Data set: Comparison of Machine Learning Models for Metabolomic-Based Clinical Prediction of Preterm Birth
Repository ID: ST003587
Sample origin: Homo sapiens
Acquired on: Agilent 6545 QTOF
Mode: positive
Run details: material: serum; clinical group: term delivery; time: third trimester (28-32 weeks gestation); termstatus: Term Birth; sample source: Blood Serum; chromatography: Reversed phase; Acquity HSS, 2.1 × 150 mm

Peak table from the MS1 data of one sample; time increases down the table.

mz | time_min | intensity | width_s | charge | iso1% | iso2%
266.145 | 7.25 | 1.8e3 | 3 | 2 | 32 | -
478.351 | 7.25 | 5.4e2 | 3 | - | - | -
131.002 | 7.25 | 2.1e3 | 5 | - | - | -
261.145 | 7.25 | 1.4e3 | 6 | - | - | -
217.119 | 7.25 | 1.0e3 | 5 | - | - | -
188.000 | 7.26 | 2.4e3 | 4 | - | - | -
219.159 | 7.26 | 2.3e3 | 3 | 1 | 13 | -
347.208 | 7.26 | 1.5e3 | 2 | 2 | 34 | -
170.083 | 7.26 | 1.3e3 | 4 | 2 | 21 | -
150.072 | 7.26 | 1.1e3 | 4 | - | - | -
313.096 | 7.26 | 9.4e2 | 4 | - | - | -
246.119 | 7.26 | 7.1e2 | 2 | - | - | -
109.101 | 7.26 | 6.6e2 | 5 | - | - | -
175.080 | 7.26 | 6.4e2 | 5 | - | - | -
565.337 | 7.26 | 6.2e2 | 8 | - | - | -
521.262 | 7.26 | 5.0e2 | 2 | - | - | -
375.220 | 7.26 | 4.7e2 | 2 | - | - | -
241.141 | 7.26 | 2.3e3 | 6 | 1 | 14 | -
127.112 | 7.26 | 1.9e3 | 4 | - | - | -
291.156 | 7.26 | 1.3e3 | 8 | - | - | -
263.123 | 7.26 | 1.2e3 | 5 | - | - | -
521.312 | 7.26 | 1.2e3 | 9 | - | - | -
320.101 | 7.26 | 1.1e3 | 4 | - | - | -
327.140 | 7.26 | 1.1e3 | 5 | - | - | -
543.324 | 7.26 | 9.3e2 | 9 | 2 | 48 | -
57.069 | 7.26 | 9.1e2 | 3 | - | - | -
172.028 | 7.26 | 7.8e2 | 4 | - | - | -
345.223 | 7.27 | 1.8e3 | 11 | 1 | 19 | -
309.166 | 7.27 | 1.2e3 | 6 | - | - | -
283.151 | 7.28 | 7.4e2 | 5 | - | - | -
418.235 | 7.28 | 5.9e2 | 10 | - | - | -
565.838 | 7.28 | 4.6e2 | 7 | - | - | -
209.114 | 7.28 | 2.2e3 | 3 | - | - | -
265.177 | 7.30 | 2.1e3 | 10 | - | - | -
445.276 | 7.30 | 2.0e3 | 6 | 1 | 22 | -
86.518 | 7.30 | 5.3e2 | 17 | - | - | -
440.247 | 7.30 | 6.6e2 | 10 | - | - | -
267.156 | 7.31 | 8.0e2 | 10 | - | - | -
219.174 | 7.31 | 7.4e2 | 3 | - | - | -
506.288 | 7.31 | 4.6e2 | 9 | - | - | -
433.275 | 7.32 | 3.0e3 | 10 | 1 | 18 | -
247.130 | 7.32 | 6.2e2 | 8 | - | - | -
477.301 | 7.33 | 1.9e3 | 10 | 1 | 25 | -
185.154 | 7.33 | 1.2e3 | 4 | - | - | -
378.151 | 7.33 | 7.0e2 | 3 | - | - | -
167.143 | 7.34 | 1.6e3 | 4 | - | - | -
132.567 | 7.34 | 6.5e2 | 5 | - | - | -
484.274 | 7.34 | 5.1e2 | 10 | - | - | -
123.116 | 7.35 | 6.7e2 | 6 | - | - | -
462.262 | 7.35 | 6.1e2 | 10 | - | - | -
337.198 | 7.35 | 5.4e2 | 13 | - | - | -
351.177 | 7.35 | 1.6e3 | 4 | 1 | 17 | -
163.075 | 7.36 | 1.2e3 | 4 | - | - | -
279.192 | 7.36 | 5.6e2 | 15 | - | - | -
81.521 | 7.36 | 2.6e3 | 89 | - | - | -
239.127 | 7.36 | 1.2e3 | 4 | - | - | -
249.109 | 7.36 | 6.8e2 | 5 | - | - | -
355.210 | 7.36 | 6.6e2 | 3 | - | - | -
210.080 | 7.36 | 5.6e2 | 3 | - | - | -
159.554 | 7.36 | 4.8e2 | 2 | - | - | -
84.959 | 7.37 | 1.8e3 | 87 | - | - | -
226.052 | 7.37 | 9.5e2 | 3 | - | - | -
215.059 | 7.37 | 4.8e2 | 2 | - | - | -
267.192 | 7.37 | 4.7e2 | 15 | - | - | -
390.252 | 7.37 | 7.5e2 | 10 | - | - | -
271.050 | 7.37 | 6.4e2 | 3 | - | - | -
355.143 | 7.37 | 5.2e2 | 2 | - | - | -
243.055 | 7.38 | 1.3e3 | 3 | - | - | -
311.182 | 7.38 | 9.1e2 | 7 | - | - | -
88.509 | 7.38 | 7.7e2 | 8 | - | - | -
273.145 | 7.38 | 4.8e2 | 4 | - | - | -
247.093 | 7.38 | 4.7e2 | 4 | - | - | -
296.255 | 7.38 | 9.7e2 | 4 | - | - | -
87.044 | 7.39 | 7.9e2 | 3 | - | - | -
158.154 | 7.39 | 7.3e2 | 3 | - | - | -
205.143 | 7.40 | 1.1e3 | 3 | - | - | -
218.115 | 7.40 | 4.5e2 | 3 | - | - | -
565.353 | 7.41 | 6.4e2 | 11 | - | - | -
367.172 | 7.41 | 5.9e2 | 10 | - | - | -
332.183 | 7.41 | 5.9e2 | 3 | - | - | -
299.146 | 7.41 | 7.9e2 | 5 | - | - | -
237.110 | 7.41 | 7.1e2 | 5 | - | - | -
563.244 | 7.41 | 6.9e2 | 4 | - | - | -
170.083 | 7.42 | 2.6e3 | 8 | - | - | -
263.123 | 7.42 | 1.6e3 | 7 | - | - | -
240.129 | 7.42 | 1.5e3 | 4 | - | - | -
248.117 | 7.42 | 1.1e3 | 4 | 2 | 36 | -
257.106 | 7.42 | 9.0e2 | 5 | - | - | -
131.929 | 7.42 | 7.2e2 | 6 | - | - | -
223.049 | 7.42 | 5.4e2 | 4 | - | - | -
178.070 | 7.42 | 5.1e2 | 7 | - | - | -
307.102 | 7.42 | 4.7e2 | 5 | - | - | -
488.226 | 7.42 | 4.7e2 | 3 | - | - | -
355.194 | 7.43 | 3.1e3 | 3 | 2 | 36 | -
365.125 | 7.43 | 2.5e3 | 3 | 1 | 15 | 15
461.268 | 7.43 | 2.2e3 | 4 | 1 | 26 | -
356.195 | 7.43 | 1.0e3 | 3 | 2 | 43 | -
325.093 | 7.43 | 9.7e2 | 4 | - | - | -
388.088 | 7.43 | 9.5e2 | 4 | - | - | -
366.182 | 7.43 | 7.0e2 | 5 | - | - | -
183.069 | 7.43 | 6.5e2 | 4 | - | - | -
171.138 | 7.43 | 5.4e2 | 3 | - | - | -
191.996 | 7.43 | 4.9e2 | 5 | - | - | -
291.088 | 7.43 | 4.9e2 | 3 | - | - | -
361.069 | 7.43 | 4.8e2 | 4 | - | - | -
247.121 | 7.43 | 2.9e3 | 2 | 2 | 25 | -
459.292 | 7.43 | 2.8e3 | 4 | 1 | 23 | -
275.116 | 7.43 | 2.5e3 | 3 | 1 | 11 | -
339.219 | 7.43 | 2.4e3 | 3 | 2 | 41 | -
371.098 | 7.43 | 1.9e3 | 4 | 1 | 18 | -
349.204 | 7.43 | 1.8e3 | 4 | 2 | 40 | -
481.274 | 7.43 | 1.8e3 | 3 | 1 | 25 | -
109.101 | 7.43 | 1.4e3 | 7 | - | - | -
374.167 | 7.43 | 9.5e2 | 4 | 2 | 33 | -
373.664 | 7.43 | 7.6e2 | 4 | - | - | -
145.122 | 7.43 | 7.4e2 | 4 | - | - | -
354.696 | 7.43 | 5.0e2 | 3 | - | - | -
359.184 | 7.43 | 4.8e2 | 2 | - | - | -
259.136 | 7.43 | 4.7e2 | 3 | - | - | -
319.083 | 7.44 | 2.5e3 | 4 | - | - | -
309.128 | 7.44 | 2.2e3 | 5 | - | - | -
230.144 | 7.44 | 1.7e3 | 4 | 2 | 39 | -
172.028 | 7.44 | 1.1e3 | 8 | - | - | -
475.257 | 7.44 | 1.0e3 | 4 | - | - | -
107.966 | 7.44 | 1.0e3 | 4 | - | - | -
245.621 | 7.44 | 9.8e2 | 4 | - | - | -
512.203 | 7.44 | 8.2e2 | 4 | - | - | -
369.188 | 7.44 | 7.9e2 | 9 | - | - | -
482.739 | 7.44 | 7.2e2 | 3 | 2 | 62 | -
456.283 | 7.44 | 7.0e2 | 3 | - | - | -
273.077 | 7.44 | 5.9e2 | 3 | - | - | -
261.169 | 7.44 | 5.4e2 | 3 | - | - | -
321.084 | 7.44 | 5.3e2 | 5 | - | - | -
170.585 | 7.44 | 5.1e2 | 7 | - | - | -
364.117 | 7.44 | 5.0e2 | 5 | - | - | -
57.069 | 7.45 | 1.7e3 | 6 | - | - | -
230.248 | 7.45 | 8.8e2 | 5 | - | - | -
112.991 | 7.45 | 6.2e2 | 8 | - | - | -
276.156 | 7.45 | 6.2e2 | 4 | - | - | -
151.567 | 7.45 | 5.2e2 | 7 | - | - | -
150.072 | 7.46 | 2.7e3 | 8 | 2 | 19 | -
318.075 | 7.46 | 1.5e3 | 8 | - | - | -
349.157 | 7.46 | 9.7e2 | 5 | - | - | -
325.163 | 7.46 | 6.9e2 | 6 | - | - | -
245.115 | 7.46 | 2.0e3 | 4 | - | - | -
251.125 | 7.46 | 1.7e3 | 6 | - | - | -
313.097 | 7.46 | 9.3e2 | 7 | - | - | -
293.172 | 7.47 | 1.4e3 | 9 | - | - | -
279.156 | 7.47 | 1.2e3 | 9 | - | - | -
175.079 | 7.47 | 1.1e3 | 8 | - | - | -
289.140 | 7.47 | 1.1e3 | 3 | - | - | -
369.224 | 7.47 | 8.2e2 | 3 | - | - | -
307.151 | 7.47 | 6.9e2 | 12 | - | - | -
281.134 | 7.48 | 8.7e2 | 7 | - | - | -
371.203 | 7.48 | 4.9e2 | 7 | - | - | -
313.198 | 7.48 | 1.5e3 | 6 | - | - | -
385.182 | 7.49 | 7.2e2 | 7 | - | - | -
140.068 | 7.49 | 5.8e2 | 20 | - | - | -
282.113 | 7.49 | 5.6e2 | 3 | - | - | -
249.146 | 7.49 | 1.6e3 | 6 | - | - | -
290.268 | 7.49 | 1.1e3 | 4 | - | - | -
359.203 | 7.49 | 9.9e2 | 5 | - | - | -
315.177 | 7.49 | 9.7e2 | 5 | - | - | -
261.145 | 7.49 | 8.9e2 | 7 | - | - | -
259.130 | 7.49 | 4.8e2 | 4 | - | - | -
293.135 | 7.50 | 1.3e3 | 5 | - | - | -
311.146 | 7.50 | 8.6e2 | 7 | - | - | -
223.169 | 7.51 | 6.5e2 | 5 | - | - | -
247.130 | 7.52 | 1.8e3 | 4 | - | - | -
243.158 | 7.52 | 8.0e2 | 4 | - | - | -
211.130 | 7.52 | 2.4e3 | 4 | - | - | -
295.188 | 7.52 | 8.2e2 | 7 | - | - | -
205.119 | 7.52 | 8.0e2 | 5 | - | - | -
403.229 | 7.53 | 9.0e2 | 8 | - | - | -
484.292 | 7.55 | 2.3e3 | 10 | 2 | 48 | -
396.240 | 7.55 | 2.0e3 | 10 | - | - | -
813.516 | 7.55 | 5.8e2 | 10 | - | - | -
415.775 | 7.55 | 4.7e2 | 10 | - | - | -
525.840 | 7.55 | 4.6e2 | 8 | - | - | -
337.161 | 7.56 | 1.2e3 | 4 | - | - | -
418.754 | 7.56 | 1.1e3 | 10 | 2 | 41 | -
90.008 | 7.56 | 1.0e3 | 48 | - | - | -
528.820 | 7.56 | 9.3e2 | 9 | - | - | -
481.814 | 7.56 | 6.8e2 | 9 | - | - | -
459.801 | 7.56 | 6.1e2 | 10 | - | - | -
451.288 | 7.56 | 5.6e2 | 9 | - | - | -
407.262 | 7.56 | 4.8e2 | 11 | - | - | -
367.209 | 7.56 | 4.6e2 | 11 | - | - | -
682.440 | 7.56 | 4.5e2 | 10 | - | - | -
407.203 | 7.56 | 3.0e3 | 3 | 1 | 19 | -
440.266 | 7.56 | 2.7e3 | 10 | 2 | 45 | -
506.305 | 7.56 | 2.1e3 | 9 | 1 | 18 | -
462.279 | 7.57 | 2.6e3 | 10 | 2 | 49 | -
374.226 | 7.57 | 1.3e3 | 9 | - | - | -
725.464 | 7.57 | 1.1e3 | 10 | - | - | -
616.370 | 7.57 | 5.1e2 | 11 | 2 | 77 | -
547.854 | 7.57 | 4.9e2 | 9 | - | - | -
272.258 | 7.57 | 4.9e2 | 4 | - | - | -
418.253 | 7.57 | 2.4e3 | 10 | 1 | 18 | -
528.318 | 7.57 | 1.6e3 | 9 | - | - | -
